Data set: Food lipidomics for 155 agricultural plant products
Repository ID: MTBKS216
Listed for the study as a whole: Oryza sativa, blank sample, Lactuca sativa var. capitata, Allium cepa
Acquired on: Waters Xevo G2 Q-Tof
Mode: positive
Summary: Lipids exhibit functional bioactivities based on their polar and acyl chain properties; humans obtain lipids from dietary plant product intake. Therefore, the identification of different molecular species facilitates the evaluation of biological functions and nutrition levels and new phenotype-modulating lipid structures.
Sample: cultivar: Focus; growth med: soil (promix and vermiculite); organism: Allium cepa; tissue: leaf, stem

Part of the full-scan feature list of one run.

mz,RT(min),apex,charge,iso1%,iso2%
1004.7716,5.73,9.8e2,1,43,-
687.6263,5.73,8.0e2,-,-,-
799.6223,5.73,5.7e2,-,-,-
778.5401,5.75,2.6e2,-,-,-
1046.7733,5.76,1.0e3,-,-,-
561.4755,5.76,6.9e2,-,-,-
837.6191,5.76,6.2e2,-,-,-
875.5392,5.76,4.1e2,-,-,-
578.5187,5.76,3.6e2,-,-,-
781.6238,5.76,3.4e2,-,-,-
784.6630,5.78,8.0e2,-,-,-
834.6916,5.78,6.3e2,-,-,-
747.6147,5.78,4.5e2,-,-,-
365.3234,5.78,3.8e2,-,-,-
629.5466,5.78,2.7e2,-,-,-
787.5960,5.80,5.6e2,-,-,-
898.7200,5.80,5.4e2,-,-,-
448.8271,5.80,4.7e2,-,-,-
897.6829,5.80,3.9e2,-,-,-
621.5593,5.80,3.6e2,-,-,-
1027.7985,5.83,9.9e2,-,-,-
640.5937,5.83,8.9e2,-,-,-
369.3372,5.83,6.1e2,-,-,-
616.5629,5.83,6.0e2,-,-,-
863.6479,5.83,4.4e2,-,-,-
576.5102,5.83,3.2e2,-,-,-
207.1611,5.83,2.6e2,-,-,-
784.5891,5.85,1.3e3,-,-,-
954.7544,5.85,1.2e3,1,58,-
836.6449,5.85,1.0e3,-,-,-
640.5819,5.85,8.5e2,-,-,-
690.5186,5.85,7.5e2,-,-,-
818.6606,5.85,7.4e2,-,-,-
959.6297,5.85,5.6e2,-,-,-
845.7035,5.85,4.9e2,-,-,-
448.8429,5.85,4.2e2,-,-,-
807.6727,5.85,3.7e2,-,-,-
614.5780,5.85,3.6e2,-,-,-
641.5885,5.87,9.0e2,-,-,-
716.5237,5.87,7.2e2,-,-,-
908.5149,5.87,5.6e2,-,-,-
118.0862,5.87,4.7e2,-,-,-
839.6650,5.87,4.4e2,-,-,-
271.2430,5.87,4.4e2,-,-,-
747.5863,5.87,4.0e2,-,-,-
972.6292,5.87,3.9e2,-,-,-
796.6485,5.87,2.9e2,-,-,-
111.0921,5.87,2.7e2,-,-,-
147.9357,5.90,6.1e2,-,-,-
874.5579,5.90,5.9e2,-,-,-
892.5277,5.90,5.7e2,-,-,-
689.4941,5.90,2.9e2,-,-,-
190.9607,5.94,9.5e2,-,-,-
554.4414,5.94,7.6e2,-,-,-
896.5360,5.94,4.2e2,-,-,-
886.6664,5.94,3.7e2,-,-,-
1158.5463,5.94,3.5e2,-,-,-
726.6491,5.96,9.8e2,-,-,-
845.5800,5.96,4.8e2,-,-,-
785.5988,5.96,4.0e2,-,-,-
691.5438,5.96,3.7e2,-,-,-
845.6232,5.99,8.4e2,-,-,-
840.6518,5.99,5.3e2,-,-,-
764.6260,5.99,5.2e2,-,-,-
363.2678,5.99,4.5e2,-,-,-
1003.8128,6.02,9.3e2,-,-,-
687.6377,6.02,8.2e2,1,60,-
850.6321,6.02,6.7e2,-,-,-
748.5886,6.05,1.2e3,-,-,-
766.6366,6.05,7.6e2,-,-,-
871.2925,6.07,1.1e3,-,-,-
870.5496,6.07,1.1e3,-,-,-
871.2093,6.07,8.0e2,-,-,-
909.5345,6.07,2.9e2,-,-,-
1056.7961,6.09,1.2e3,-,-,-
778.5335,6.09,4.2e2,-,-,-
631.5953,6.09,3.2e2,-,-,-
845.6731,6.11,5.8e2,-,-,-
858.6219,6.11,4.7e2,-,-,-
571.4382,6.14,6.6e2,-,-,-
884.7296,6.14,2.9e2,-,-,-
797.6645,6.18,1.2e3,-,-,-
391.2837,6.18,1.2e3,-,-,-
165.1279,6.18,1.0e3,-,-,-
190.9561,6.18,4.7e2,-,-,-
715.5140,6.18,3.9e2,-,-,-
896.6747,6.20,1.1e3,-,-,-
690.5058,6.20,1.1e3,1,69,-
756.5393,6.20,9.4e2,-,-,-
688.5002,6.20,7.3e2,-,-,-
868.6814,6.20,4.8e2,-,-,-
897.6627,6.20,4.1e2,-,-,-
854.6305,6.20,3.8e2,-,-,-
788.5987,6.20,3.7e2,-,-,-
408.4611,6.23,1.1e3,-,-,-
408.4406,6.23,9.4e2,-,-,-
854.6709,6.23,9.0e2,-,-,-
902.5664,6.23,6.9e2,-,-,-
573.4897,6.23,4.7e2,-,-,-
901.5499,6.26,1.2e3,-,-,-
